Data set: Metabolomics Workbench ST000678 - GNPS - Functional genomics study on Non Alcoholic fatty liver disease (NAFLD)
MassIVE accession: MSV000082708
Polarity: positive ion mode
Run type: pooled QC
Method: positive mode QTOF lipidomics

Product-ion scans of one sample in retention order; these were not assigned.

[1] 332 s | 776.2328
#;m/z;интенсивность
1;207.0308;29
2;223.0634;97
3;266.9984;93
4;281.0512;264
5;297.0830;109
6;341.0186;217
7;355.0703;548
8;371.1017;638
9;389.1126;46
10;415.0356;42
11;429.0892;352
12;445.1212;382
13;503.1084;248
14;519.1395;100
15;725.1661;21
16;741.1964;291
17;776.2321;999

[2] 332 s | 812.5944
#;m/z;интенсивность
1;184.0729;118
2;752.5245;38
3;754.5356;999
4;794.5986;36
5;812.5865;401

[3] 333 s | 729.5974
#;m/z;интенсивность
1;184.0727;999
2;185.0766;256
3;186.0757;125
4;711.5515;64
5;712.5588;64

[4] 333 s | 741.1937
#;m/z;интенсивность
1;147.0633;48
2;184.0660;35
3;184.0743;77
4;281.0495;299
5;326.9708;32
6;341.0059;81
7;355.0699;82
8;415.0328;71
9;429.0779;144
10;429.1003;126
11;503.0915;98
12;503.1092;281
13;503.1375;59
14;558.4784;646
15;558.5053;231
16;682.4518;211
17;682.4754;999
18;682.5095;67
19;730.5311;141
20;730.5673;118
21;741.1993;178

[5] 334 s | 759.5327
#;m/z;интенсивность
1;59.0680;79
2;165.0882;165
3;184.0736;936
4;185.0766;128
5;369.1815;82
6;429.3792;480
7;618.4468;384
8;618.4756;256
9;683.4930;134
10;700.4470;68
11;700.5273;272
12;701.5214;136
13;701.5576;999
14;701.5801;318
15;737.5365;209
16;741.5187;140
17;741.5736;280
18;742.5634;257

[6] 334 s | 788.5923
#;m/z;интенсивность
1;184.0733;108
2;599.5032;56
3;730.5366;999
4;788.5895;366

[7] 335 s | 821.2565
#;m/z;интенсивность
1;59.0639;42
2;60.0665;7
3;184.0721;8
4;638.4858;14
5;739.5522;9
6;762.4050;14
7;762.4592;16
8;762.4849;17
9;763.5530;20
10;821.2578;999

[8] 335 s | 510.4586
#;m/z;интенсивность
1;59.0614;116
2;59.0662;28
3;88.1123;92
4;452.3878;26
5;469.3314;535
6;475.4179;161
7;475.4442;399
8;493.4179;164
9;493.4638;342
10;510.4611;999

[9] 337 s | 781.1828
#;m/z;интенсивность
1;184.0726;999
2;185.0757;117

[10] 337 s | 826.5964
#;m/z;интенсивность
1;184.0728;117
2;643.4681;57
3;767.4634;81
4;808.5853;539
5;826.5866;999

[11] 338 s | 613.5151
#;m/z;интенсивность
1;59.0640;42
2;119.0883;20
3;207.0387;85
4;281.0456;61
5;282.0557;121
6;298.0842;62
7;301.1405;78
8;327.2819;65
9;335.1268;99
10;355.0682;85
11;356.0556;17
12;356.0775;68
13;400.9751;36
14;458.0067;19
15;490.0751;60
16;506.0826;20
17;553.3289;64
18;596.1247;176
19;596.1729;66
20;596.4176;22
21;613.5115;999

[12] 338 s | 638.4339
#;m/z;интенсивность
1;88.1124;180
2;271.2000;41
3;279.1077;24
4;335.1785;32
5;453.1117;33
6;509.1691;94
7;509.1921;27
8;565.2319;42
9;565.2567;39
10;621.3046;504
11;638.4330;999

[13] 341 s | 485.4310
#;m/z;интенсивность
1;59.0628;234
2;112.1213;28
3;450.4431;37
4;467.3407;95
5;468.4643;38
6;485.4264;999

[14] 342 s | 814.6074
#;m/z;интенсивность
1;184.0717;105
2;631.4721;35
3;755.4611;45
4;756.5536;999

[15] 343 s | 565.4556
#;m/z;интенсивность
1;59.0607;111
2;59.0687;64
3;429.3699;141
4;489.3889;750
5;529.4836;314
6;547.5101;71
7;565.4557;999

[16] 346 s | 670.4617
#;m/z;интенсивность
1;105.0723;73
2;413.3315;58
3;533.3734;87
4;547.3652;61
5;653.4408;999

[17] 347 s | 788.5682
#;m/z;интенсивность
1;86.0967;17
2;184.0730;146
3;198.0862;7
4;599.5248;10
5;602.5281;10
6;605.5020;6
7;647.4928;6
8;647.5156;14
9;703.5724;42
10;717.6078;16
11;730.5510;39
12;786.0378;5
13;786.0853;5
14;788.5740;999

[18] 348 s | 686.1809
#;m/z;интенсивность
1;184.0700;63
2;207.0343;56
3;223.0595;68
4;266.9904;25
5;267.0028;97
6;281.0513;122
7;297.0917;62
8;341.0150;38
9;355.0688;661
10;371.1037;448
11;429.0919;59
12;445.1212;82
13;686.1809;999

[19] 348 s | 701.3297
#;m/z;интенсивность
1;184.0669;250
2;184.0802;999

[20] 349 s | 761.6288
#;m/z;интенсивность
1;184.0723;184
2;703.5735;999
3;761.6199;172

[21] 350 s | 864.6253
#;m/z;интенсивность
1;184.0734;84
2;521.5103;40
3;522.5154;51
4;806.5679;999
5;846.6199;126
6;864.6260;363

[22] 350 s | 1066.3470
#;m/z;интенсивность
1;184.0733;176
2;666.4775;58
3;666.5008;45
4;667.4849;41
5;703.5704;999
6;704.5713;528
7;725.5526;665
8;726.5646;364
9;1066.3511;676

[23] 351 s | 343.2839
#;m/z;интенсивность
1;86.0993;102
2;105.0400;54
3;124.9990;90
4;163.0765;72
5;184.0737;999
6;236.2376;130
7;256.2610;70
8;264.2696;744
9;301.1373;38
10;302.1467;185
11;326.2002;40
12;343.2858;448

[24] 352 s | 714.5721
#;m/z;интенсивность
1;184.0741;174
2;542.4906;62
3;573.4884;999
4;666.4792;74
5;703.5729;215

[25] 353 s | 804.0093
#;m/z;интенсивность
1;184.0732;332
2;185.0774;43
3;219.1769;62
4;621.4890;370
5;703.5626;31
6;744.4807;43
7;744.5621;73
8;745.4796;444
9;745.5587;999
10;746.5562;40
11;746.5927;30
12;774.0157;35
13;782.5662;275
14;782.6118;47
15;783.5712;422
16;784.5732;134
17;784.6168;34
18;801.5318;40
19;801.5764;44

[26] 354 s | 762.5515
#;m/z;интенсивность
1;184.0729;121
2;185.0757;13
3;577.5163;42
4;577.5393;17
5;579.4756;22
6;621.4904;216
7;703.4711;63
8;703.5644;15
9;703.5983;12
10;704.5795;363
11;744.5719;16
12;762.5461;999

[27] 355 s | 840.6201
#;m/z;интенсивность
1;184.0730;102
2;782.5682;999
3;840.6193;272

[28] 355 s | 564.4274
#;m/z;интенсивность
1;102.9825;87
2;120.9974;199
3;133.0798;40
4;167.1775;35
5;193.0178;203
6;211.0249;88
7;289.1808;204
8;361.2017;147
9;379.2104;222
10;445.3642;115
11;529.3991;36
12;547.3531;54
13;547.4024;999
14;547.4312;97
15;547.4538;36
16;564.4290;937

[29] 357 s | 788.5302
#;m/z;интенсивность
1;184.0733;283
2;361.2744;71
3;599.5063;62
4;647.5021;952
5;729.4996;71
6;729.5806;55
7;729.6082;54
8;730.5955;999

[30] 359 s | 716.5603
#;m/z;интенсивность
1;184.0718;145
2;252.2647;16
3;264.2664;73
4;506.4975;25
5;518.4907;106
6;520.5088;20
7;536.4987;140
8;554.5156;22
9;575.4902;39
10;698.5547;324
11;716.5580;999

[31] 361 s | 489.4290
#;m/z;интенсивность
1;59.0672;19
2;123.0882;14
3;131.0874;36
4;149.1002;15
5;151.0740;61
6;165.0939;28
7;169.0877;41
8;177.0887;144
9;191.1448;26
10;233.1710;29
11;289.2194;32
12;369.3417;60
13;387.3520;18
14;387.3695;25
15;403.3568;25
16;403.3805;151
17;411.3444;25
18;429.3706;408
19;429.3871;160
20;429.4056;39
21;447.3633;169
22;447.3868;86
23;447.4019;106
24;472.3993;54
25;489.4257;999

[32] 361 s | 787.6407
#;m/z;интенсивность
1;184.0718;196
2;604.5054;66
3;646.4960;34
4;727.5898;36
5;728.4817;109
6;729.5943;999

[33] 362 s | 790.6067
#;m/z;интенсивность
1;184.0731;130
2;369.3520;65
3;732.5533;999
4;790.5986;351

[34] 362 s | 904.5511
#;m/z;интенсивность
1;341.3048;54
2;627.5341;999
3;887.5624;196

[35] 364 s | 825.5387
#;m/z;интенсивность
1;184.0785;10
2;386.1800;6
3;478.3080;7
4;478.3325;55
5;550.2717;19
6;550.3017;8
7;550.3246;123
8;623.4999;37
9;623.5356;5
10;697.4090;11
11;712.2379;8
12;712.2670;8
13;766.5580;9
14;767.5718;18
15;785.4504;24
16;806.5737;120
17;808.5859;15
18;825.5438;999

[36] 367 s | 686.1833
#;m/z;интенсивность
1;207.0323;43
2;223.0639;104
3;266.9998;75
4;281.0519;225
5;297.0833;96
6;341.0181;44
7;355.0706;684
8;371.1012;519
9;373.0823;43
10;429.0903;122
11;669.1559;37
12;686.1816;999

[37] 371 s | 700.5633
#;m/z;интенсивность
1;252.2671;48
2;264.2698;410
3;282.2778;69
4;502.5018;147
5;520.5092;461
6;538.5216;89
7;682.5630;999
8;700.5720;492

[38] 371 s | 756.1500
#;m/z;интенсивность
1;184.0739;999

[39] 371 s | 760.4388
#;m/z;интенсивность
1;125.0005;49
2;184.0736;999
3;185.0765;462
4;186.0782;210
5;758.1503;69

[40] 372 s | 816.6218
#;m/z;интенсивность
1;184.0738;122
2;758.5702;999
3;816.6202;220

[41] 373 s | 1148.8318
#;m/z;интенсивность
1;184.0729;78
2;597.4874;35
3;721.4736;83
4;758.5711;832
5;759.5755;349
6;780.5525;999
7;781.5517;499
8;1148.8341;582

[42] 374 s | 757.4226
#;m/z;интенсивность
1;184.0730;999
2;185.0768;122
3;478.3164;38
4;496.3368;44
5;502.3204;31

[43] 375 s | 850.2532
#;m/z;интенсивность
1;147.0645;10
2;221.0824;11
3;223.0603;20
4;266.9998;34
5;281.0495;78
6;297.0804;24
7;341.0150;80
8;355.0703;316
9;371.1004;249
10;389.1120;17
11;415.0332;14
12;429.0886;116
13;445.1192;163
14;463.1249;11
15;503.1032;40
16;519.1360;26
17;577.1265;23
18;593.1582;10
19;792.5965;11
20;815.2132;116
21;850.2465;999

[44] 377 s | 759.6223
#;m/z;интенсивность
1;125.0005;58
2;184.0736;999
3;185.0766;378
4;757.1486;102

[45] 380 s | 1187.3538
#;m/z;интенсивность
1;184.0737;43
2;623.5036;54
3;747.4849;90
4;759.5729;45
5;780.5476;35
6;781.5735;39
7;784.5806;692
8;785.5697;47
9;785.5926;60
10;786.5776;32
11;806.5626;999
12;807.5582;149
13;808.5679;46
14;809.5746;66
15;830.5620;65
16;1187.3560;680

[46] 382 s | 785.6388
#;m/z;интенсивность
1;86.0980;36
2;125.0006;90
3;184.0733;999
4;184.9625;41
5;185.0759;395
6;783.0831;187

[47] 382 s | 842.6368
#;m/z;интенсивность
1;184.0732;112
2;784.5860;999
3;842.6365;273

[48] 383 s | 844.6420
#;m/z;интенсивность
1;184.0735;84
2;785.5915;129
3;786.5926;999
4;844.6392;376

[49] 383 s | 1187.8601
#;m/z;интенсивность
1;184.0724;61
2;747.4995;65
3;748.4923;36
4;784.5877;693
5;785.5865;361
6;786.5721;30
7;806.5616;999
8;807.5706;519
9;808.6033;38
10;1187.8622;559

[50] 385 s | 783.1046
#;m/z;интенсивность
1;184.0730;999
2;185.0772;39
3;758.5607;31
4;759.5645;41
5;780.5483;40
6;781.5508;34

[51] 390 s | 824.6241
#;m/z;интенсивность
1;184.0727;238
2;766.5731;999
